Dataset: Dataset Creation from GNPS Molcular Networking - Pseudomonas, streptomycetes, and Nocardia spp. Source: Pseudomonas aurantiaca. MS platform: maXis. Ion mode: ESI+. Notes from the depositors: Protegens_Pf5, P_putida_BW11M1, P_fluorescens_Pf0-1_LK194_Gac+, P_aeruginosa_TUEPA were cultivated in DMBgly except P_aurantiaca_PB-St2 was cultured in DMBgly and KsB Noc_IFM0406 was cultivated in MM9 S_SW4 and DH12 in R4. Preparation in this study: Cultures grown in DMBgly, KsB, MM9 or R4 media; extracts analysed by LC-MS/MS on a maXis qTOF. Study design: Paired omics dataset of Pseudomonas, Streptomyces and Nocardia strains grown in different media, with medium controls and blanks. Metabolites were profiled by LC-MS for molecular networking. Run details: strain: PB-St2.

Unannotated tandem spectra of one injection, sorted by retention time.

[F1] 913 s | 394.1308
260.0848:4
259.0817:32
258.0878:19
257.0844:100
244.0583:5
242.0611:17
231.0503:9
230.0565:4
229.0532:31

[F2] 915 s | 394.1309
260.0851:4
259.0818:32
258.0879:18
257.0846:100
244.0584:4
242.0611:16
231.0505:8
230.0566:4
229.0533:30

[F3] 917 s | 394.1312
260.0851:4
259.0817:30
258.0878:18
257.0845:100
244.0581:4
242.0611:16
231.0502:8
230.0565:4
229.0532:28

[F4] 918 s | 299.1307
299.1314:100
269.0562:22
257.0660:5
256.0752:6
255.0688:17
251.0457:32
241.0603:8
239.0820:9
223.0509:8
221.0712:9

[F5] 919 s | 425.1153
425.1176:21
390.1437:28
389.1404:100
324.0218:4
231.0506:4
230.0601:7
229.0534:19
217.0532:5
197.0718:4

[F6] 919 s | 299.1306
299.1316:100
270.0925:5
269.0564:24
256.0752:5
255.0690:17
251.0456:37
241.0606:9
239.0821:6
223.0506:10
221.0713:7

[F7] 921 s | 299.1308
299.1315:100
269.0563:31
257.0659:5
255.0692:16
252.0488:6
251.0455:46
241.0608:10
239.0821:6
223.0509:12
221.0715:8

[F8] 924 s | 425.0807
425.0824:100
409.0691:6
407.0721:11
328.0170:4
327.0228:9
326.0192:46
325.0256:16
324.0220:78
289.0533:6

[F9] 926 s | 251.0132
251.0141:62
234.0372:14
232.1337:18
216.0452:25
215.1265:15
214.1231:100
176.0708:14
158.0601:15
120.0447:51
95.0857:18

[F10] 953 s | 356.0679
354.0378:100
353.0439:7
255.0446:5
253.0452:7
237.0338:5
226.2171:4
225.0660:7
219.0237:6
207.0557:16

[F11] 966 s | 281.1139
271.0399:36
253.0285:24
252.0034:52
250.0065:100
241.0609:29
238.0742:29
230.1177:28
223.0506:64
215.0372:22
212.1077:91

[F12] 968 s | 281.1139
271.0395:63
253.0970:24
253.0291:44
252.0033:32
250.0065:67
241.0613:44
238.0740:23
235.0190:21
223.0508:100
212.1073:66

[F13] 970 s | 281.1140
271.0398:59
253.0974:26
253.0285:39
252.0032:19
250.0067:40
241.0615:41
238.0743:27
235.0186:22
223.0507:100
212.1073:41

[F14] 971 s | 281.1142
271.0393:58
253.0981:28
253.0289:43
252.0034:26
250.0063:59
241.0612:40
238.0740:29
223.0505:100
212.1072:31
210.0792:23

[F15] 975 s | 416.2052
209.0711:4
165.0741:6
164.0709:52
147.0638:11
146.0603:100
120.0446:8

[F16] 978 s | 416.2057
165.0743:6
164.0709:57
147.0636:10
146.0603:100

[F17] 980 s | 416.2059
165.0743:6
164.0710:60
147.0638:11
146.0604:100

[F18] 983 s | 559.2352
318.1101:5
317.1068:25
300.0999:19
299.1265:13
299.0961:100
297.1106:7
282.0891:8
281.0853:42

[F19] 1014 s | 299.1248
299.1261:96
258.9858:42
256.9884:66
253.0977:96
249.1029:26
237.1026:32
234.0793:36
223.0872:66
222.0777:31
221.0715:100

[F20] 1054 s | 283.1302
265.0116:13
263.0141:9
254.0008:15
253.0077:19
252.0033:100
251.0100:20
250.0062:76
238.0742:11
217.0347:14
215.0373:32

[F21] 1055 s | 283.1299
265.0115:13
263.0142:9
254.0008:13
253.0077:17
252.0034:100
251.0102:21
250.0064:77
238.0742:9
217.0345:13
215.0375:29

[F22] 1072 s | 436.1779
302.1321:5
301.1289:31
300.1349:20
299.1315:100
257.0845:13

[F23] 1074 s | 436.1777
302.1318:5
301.1287:32
300.1347:21
299.1314:100
259.0814:4
257.0844:14

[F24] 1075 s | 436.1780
302.1321:6
301.1288:32
300.1348:21
299.1315:100
259.0818:4
257.0846:14

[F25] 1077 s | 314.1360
287.1367:18
286.1347:57
269.1076:26
257.2664:12
256.2641:100
217.0526:24
202.0477:93
197.0706:20
169.0762:52
120.0449:14

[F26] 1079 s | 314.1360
286.1345:44
281.0059:10
269.1085:16
265.0621:11
257.2673:11
256.2642:62
234.0799:12
217.0535:24
202.0480:100
169.0764:26

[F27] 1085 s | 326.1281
326.1293:100
311.1037:4
293.0924:19
251.0459:4
237.1009:3
219.0910:3
210.0785:13
209.0715:31
183.0695:6
120.0448:3

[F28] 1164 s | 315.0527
236.0908:4
235.0872:19
221.0713:4
180.0027:35
179.0089:11
178.0058:100
120.0446:7

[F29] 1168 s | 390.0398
356.0623:10
355.0681:7
354.0647:35
340.0492:8
324.0356:26
323.0418:19
322.0384:100
279.0327:17
235.0508:6
146.0240:4

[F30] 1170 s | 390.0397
356.0624:10
355.0680:8
354.0647:35
340.0489:7
324.0358:28
323.0415:20
322.0382:100
279.0325:18
235.0508:8
146.0240:5

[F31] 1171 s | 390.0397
356.0619:11
355.0676:8
354.0644:35
340.0489:7
324.0355:28
323.0415:20
322.0382:100
279.0324:18
235.0507:10
146.0239:6

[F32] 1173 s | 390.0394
356.0620:10
355.0681:7
354.0647:35
340.0490:7
324.0357:27
323.0414:19
322.0382:100
279.0325:17
235.0506:13
146.0238:5

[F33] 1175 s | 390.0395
388.0440:6
356.0622:29
355.0679:21
354.0645:100
340.0491:7
324.0356:23
323.0414:16
322.0383:88
279.0326:7
235.0506:14

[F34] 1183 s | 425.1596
339.1323:24
338.1292:100
323.1056:7
320.1191:5
296.1031:6
292.0488:5
291.0455:38
263.0140:12
224.0820:5
209.0712:14

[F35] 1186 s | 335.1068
335.1082:100
319.1445:6
301.1339:1
288.0222:2
263.0821:2
263.0147:1
261.1016:1
252.0034:4
251.0119:1
250.0065:7

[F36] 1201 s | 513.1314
320.1118:21
319.1084:100
305.0884:7
304.0851:35
301.0979:19
291.1133:5
221.1545:4
172.0763:18

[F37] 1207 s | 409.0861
393.0743:62
392.0806:26
391.0771:100
376.0535:14
364.0352:34
363.0412:15
362.0378:61
308.2955:20
265.0115:13
263.0144:20

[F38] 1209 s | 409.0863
393.0742:63
392.0805:24
391.0769:100
376.0536:13
364.0349:35
363.0414:15
362.0377:62
350.0378:13
308.2954:17
263.0143:21

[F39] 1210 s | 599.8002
568.3051:55
567.8037:90
564.2501:61
532.2250:100
511.2608:37
403.2015:36
346.1185:33
346.0832:82
256.2279:47
86.0964:37

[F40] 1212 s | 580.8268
496.3031:7
453.2023:11
435.1915:7
312.1559:10
285.2259:7
284.2229:32
257.2308:17
256.2277:100
235.0753:10
86.0966:66

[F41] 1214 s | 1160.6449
1160.6501:47
1142.6393:21
878.4380:28
877.4346:62
749.3955:42
748.3926:100
665.3553:19
595.3717:36
567.2902:16
566.2864:59

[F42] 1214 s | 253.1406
251.1189:12
235.0872:48
222.0791:21
210.0751:17
209.0718:72
207.0919:28
202.1135:15
201.1110:100
200.1075:38
181.0757:13

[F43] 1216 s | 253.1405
251.1185:10
235.0871:16
222.0789:15
219.1212:11
210.0752:15
209.0715:59
202.1140:15
201.1108:100
200.1074:47
181.0761:9

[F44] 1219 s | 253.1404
251.1182:6
222.0797:9
219.1211:13
210.0744:9
209.0711:32
202.1137:13
201.1106:100
200.1075:45
181.0769:7
173.1159:5

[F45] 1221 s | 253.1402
222.0789:9
219.1214:14
210.0753:8
209.0713:36
202.1143:13
201.1108:100
200.1075:39
181.0770:7
173.1160:5
120.0449:6

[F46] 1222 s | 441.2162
441.2179:98
427.1199:5
423.2075:11
341.1605:6
340.1540:30
339.1498:100
251.1183:5
245.1078:12
223.1235:11

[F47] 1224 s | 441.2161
441.2180:96
423.2075:11
341.1603:6
340.1541:30
339.1498:100
251.1184:6
245.1079:13
223.1235:12

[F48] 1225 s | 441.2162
441.2179:99
423.2076:11
341.1601:6
340.1540:31
339.1497:100
251.1183:6
245.1078:12
223.1235:12

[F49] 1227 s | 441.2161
441.2178:100
423.2072:11
341.1605:5
340.1539:30
339.1496:100
258.1132:5
251.1185:5
245.1076:12
223.1234:12

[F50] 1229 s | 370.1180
353.1047:14
338.1124:27
337.1093:100
324.1138:19
309.1139:25
235.0509:24
209.0713:31
150.0553:27
133.0483:10
132.0447:100

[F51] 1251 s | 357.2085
357.2098:100
330.0381:2
329.0441:1
328.0409:3
229.0535:1
218.0424:1
216.0454:3

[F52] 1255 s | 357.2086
357.2099:100
355.1946:1
340.1090:1
330.0382:2
329.0442:1
328.0411:4
322.0383:1
229.0535:1
218.0427:1
216.0456:3

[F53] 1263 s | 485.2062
226.0700:7
225.0665:42
209.0718:4
208.0592:15
207.0559:100
179.0607:5

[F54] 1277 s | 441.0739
426.0658:8
425.0630:35
424.0684:28
423.0651:100

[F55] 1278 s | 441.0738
426.0656:8
425.0628:36
424.0685:29
423.0651:100

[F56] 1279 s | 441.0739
426.0657:8
425.0627:35
424.0683:29
423.0650:100

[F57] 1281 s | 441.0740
426.0655:8
425.0628:33
424.0683:27
423.0650:100

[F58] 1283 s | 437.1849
437.1869:9
424.0684:5
423.0652:63
237.1025:5
236.0947:5
225.1018:12
224.0934:32
223.0872:100

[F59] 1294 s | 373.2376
373.2392:27
358.1558:13
316.1091:8
301.0980:9
289.0980:12
239.1185:10
206.0543:8
205.0509:100
204.0434:30
155.0683:7

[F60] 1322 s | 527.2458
361.1852:19
319.1227:17
302.1156:19
301.1118:100
285.1344:5
284.1045:8
283.1010:44
263.2047:4
133.0864:4
89.0597:7

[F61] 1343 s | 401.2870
401.2883:100
399.0831:3
386.0707:3
384.2538:3
374.0695:2
264.1226:4
263.1190:17
248.0955:4
235.0872:2
221.0712:4

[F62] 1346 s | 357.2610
357.2619:100
325.1186:4
308.1115:4
307.1086:17
279.1142:3
251.0459:5
241.0611:3
224.0541:6
223.0509:59
120.0450:3

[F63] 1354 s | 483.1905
247.0873:11
226.0699:7
225.0666:45
208.0592:15
207.0558:100
181.1019:4
179.0609:6

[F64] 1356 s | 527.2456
361.1848:19
319.1225:12
311.2022:4
302.1153:19
301.1117:100
285.1346:4
284.1047:10
283.1012:55

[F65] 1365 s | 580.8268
459.1924:5
441.1812:7
312.1563:8
285.2260:7
284.2228:28
257.2313:21
256.2277:100
238.2175:6
235.0753:5
86.0965:88

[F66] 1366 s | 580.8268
441.1811:6
312.1559:9
294.1452:5
285.2264:6
284.2231:26
257.2313:17
256.2279:100
238.2170:6
235.0754:5
86.0966:74

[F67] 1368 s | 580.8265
578.3972:9
441.1808:6
312.1559:8
294.1460:5
285.2263:5
284.2227:27
257.2311:17
256.2277:100
235.0752:5
86.0966:75

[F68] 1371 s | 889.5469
889.5507:100
529.3729:2
411.2379:1
409.0857:1
393.2035:2
283.1315:1
281.1148:3
272.1255:1
133.0859:2
89.0590:1

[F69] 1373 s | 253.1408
235.0873:26
224.0913:11
223.0872:100
222.0800:12
209.0717:18
207.0917:7
206.0849:11
205.0764:6
195.0915:12
181.0766:7

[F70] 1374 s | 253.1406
237.1021:4
236.0909:6
235.0875:21
224.0907:12
223.0872:100
222.0792:10
209.0717:14
206.0846:7
195.0922:11
181.0760:6

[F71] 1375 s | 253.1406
237.1018:5
235.0868:19
224.0904:14
223.0870:100
222.0793:10
209.0714:15
207.0905:6
206.0839:13
195.0912:9
181.0757:7

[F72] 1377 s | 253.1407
241.1095:5
235.0876:15
224.0908:16
223.0873:100
222.0795:14
210.0752:5
209.0708:16
206.0844:10
195.0920:11
156.9811:5

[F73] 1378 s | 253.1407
241.1111:4
237.1028:5
235.0869:9
224.0910:12
223.0870:100
222.0801:13
210.0747:5
209.0714:15
206.0851:10
195.0922:11

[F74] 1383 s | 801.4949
801.8253:1
801.4982:100

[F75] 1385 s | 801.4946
801.8241:1
801.4987:100

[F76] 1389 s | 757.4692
757.7927:1
757.4723:100

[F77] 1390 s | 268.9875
267.1959:6
251.1188:15
222.0795:13
209.0713:31
201.9643:18
199.9671:35
188.0269:20
166.0056:8
98.9843:100
71.0855:7

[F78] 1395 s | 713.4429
713.7508:1
713.4463:100

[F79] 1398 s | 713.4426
713.7521:2
713.4458:100

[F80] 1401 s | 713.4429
713.7579:1
713.4459:100

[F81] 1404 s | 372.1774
372.1788:48
324.1971:13
312.1573:29
303.1278:10
254.1455:13
253.1418:100
235.0866:11
234.0785:13
222.0798:13
209.0712:16

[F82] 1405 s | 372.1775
372.1795:40
324.1968:5
313.1609:7
312.1574:31
283.1595:9
254.1449:13
253.1419:100
234.0788:5
222.0791:9
209.0712:6

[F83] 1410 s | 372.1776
372.1788:50
347.2103:6
312.1579:33
303.1853:10
259.1596:7
255.1268:7
254.1458:18
253.1420:100
197.0714:6
120.0449:11

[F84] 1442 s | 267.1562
250.1061:6
249.1029:33
238.1063:13
237.1029:100
223.0826:5
222.0793:49
221.1077:5
221.0714:9
220.0999:6
209.0717:15

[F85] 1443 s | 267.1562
249.1029:9
238.1063:13
237.1028:100
236.0953:4
223.0826:6
222.0794:48
221.0715:6
220.1001:5
209.0716:15
194.0842:4

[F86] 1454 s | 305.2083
305.2100:5
248.1648:16
246.1507:6
231.1580:19
230.1547:100
222.1488:5

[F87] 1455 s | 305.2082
305.2101:7
248.1651:17
231.1581:16
230.1545:100

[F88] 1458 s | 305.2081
305.2099:8
248.1653:17
231.1579:16
230.1546:100

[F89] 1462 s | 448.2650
448.2667:100
415.1486:7
414.1458:22
396.1349:9
341.1485:5
340.1450:17
326.0930:4
324.1501:10
295.1083:4
120.0446:9

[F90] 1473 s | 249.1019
249.1020:6
234.0788:13
222.0795:15
210.0752:5
209.0709:47
206.0842:5
120.0443:6
79.0012:7
77.0057:100
58.9953:5

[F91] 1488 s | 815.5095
815.5138:100
492.1998:1
491.1952:1
490.1825:1
489.1788:2
419.8201:2
419.3181:3
290.2179:1
289.2145:7
267.2328:2

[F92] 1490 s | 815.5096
815.5141:100
589.4164:1
491.1940:1
489.1811:1
420.3221:1
419.8214:2
419.3186:3
290.2184:1
289.2146:9
267.2328:2

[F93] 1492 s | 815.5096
815.5139:100
531.3723:1
530.3751:1
489.1785:1
420.3206:1
419.8201:2
419.3198:2
290.2168:1
289.2145:9
267.2325:2

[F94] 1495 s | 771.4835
771.4877:100
493.2013:1
492.1985:4
491.1953:14
490.1816:1
489.1787:2
488.2594:1

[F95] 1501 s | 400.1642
264.1219:13
263.1183:65
234.0792:17
221.0712:9
210.0748:14
209.0713:100
204.1024:13
197.0713:23
186.0919:25
174.0916:15

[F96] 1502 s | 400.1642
264.1217:13
263.1184:64
234.0791:17
221.0714:9
210.0745:13
209.0714:100
204.1023:13
197.0713:22
186.0917:26
174.0916:16

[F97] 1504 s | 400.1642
264.1219:12
263.1184:68
234.0792:17
221.0715:9
210.0747:14
209.0714:100
204.1025:13
197.0715:23
186.0918:27
174.0918:15

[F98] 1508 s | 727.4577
727.7714:1
727.4611:100

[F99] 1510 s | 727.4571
727.4609:100
225.0666:1

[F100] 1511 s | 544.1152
358.0565:14
356.0592:44
350.0515:22
349.0573:15
348.0541:71
343.0911:23
342.0879:100
205.0347:16
203.0374:52
197.0714:15

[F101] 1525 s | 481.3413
481.3432:100
435.3379:4
353.2887:9
352.2854:37
313.2744:6
309.2989:3
308.2955:16
295.2830:9
294.2798:46
188.0710:8

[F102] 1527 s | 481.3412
481.3432:100
435.3382:4
353.2887:9
352.2854:36
313.2749:3
309.2988:4
308.2954:16
295.2831:9
294.2797:46
188.0710:9

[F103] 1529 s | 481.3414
481.3434:100
435.3381:4
353.2890:8
352.2854:36
313.2745:3
309.2987:3
308.2956:16
295.2833:9
294.2799:45
188.0710:8

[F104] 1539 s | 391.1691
391.1709:100
377.1663:1
362.0379:1
346.2755:1
321.2908:3
303.2799:1
265.0114:1
263.0141:2
252.0034:2
250.0065:3

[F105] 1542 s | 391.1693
391.1709:100
322.2946:1
321.2909:3
303.2806:1
252.0030:1
250.0069:1

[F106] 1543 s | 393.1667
393.1681:82
391.3324:11
391.1708:100
321.2908:5

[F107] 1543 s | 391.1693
391.1709:100
322.2938:1
321.2908:4
319.2752:1
303.2802:2
294.2805:1
252.0034:1
250.0067:1

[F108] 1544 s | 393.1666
393.1683:79
391.3326:16
391.1710:100
321.2907:7
303.2806:4

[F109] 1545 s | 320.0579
320.0591:100
303.2804:1
285.0906:1
262.1811:1
257.0955:1
245.1738:2
244.1702:9
230.1544:1
178.0870:1
160.0762:2

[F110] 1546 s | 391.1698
391.1711:100
377.1656:1
373.3221:1
322.2942:1
321.2907:7
319.2749:1
303.2803:3
294.2801:1
250.0064:1
209.0710:1

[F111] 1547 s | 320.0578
320.0592:100
285.0905:1
277.0971:1
257.0955:1
245.1734:1
244.1703:3
243.0921:1
160.0760:1

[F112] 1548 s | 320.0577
320.0591:100
285.0898:1
277.0975:1
257.0954:2
244.1701:2
201.0217:1
160.0761:1

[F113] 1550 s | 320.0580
320.0591:100
317.0246:1
285.0905:1
277.0979:1
257.0956:1
256.0882:1
244.1700:1
243.0922:1

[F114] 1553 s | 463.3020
463.3038:100
377.1944:2
365.1296:2
337.1629:2
265.0982:1
264.0902:1
251.0821:11
247.0870:2
246.0788:1
207.0922:2

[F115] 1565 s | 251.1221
251.1184:23
236.0948:7
223.0828:13
222.0791:80
221.0714:7
210.0749:15
209.0713:100
181.0763:21

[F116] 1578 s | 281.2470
281.2483:11
252.1217:9
251.1184:62
236.0949:8
223.0826:13
222.0792:100
221.0715:4
210.0748:11
209.0713:92
181.0765:9

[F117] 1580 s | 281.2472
281.2482:16
252.1217:10
251.1184:63
236.0949:8
223.0826:14
222.0792:100
221.0714:4
210.0747:11
209.0713:92
181.0764:9

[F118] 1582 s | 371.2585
371.2601:30
205.0679:5
204.0750:9
203.0717:100
202.0639:34
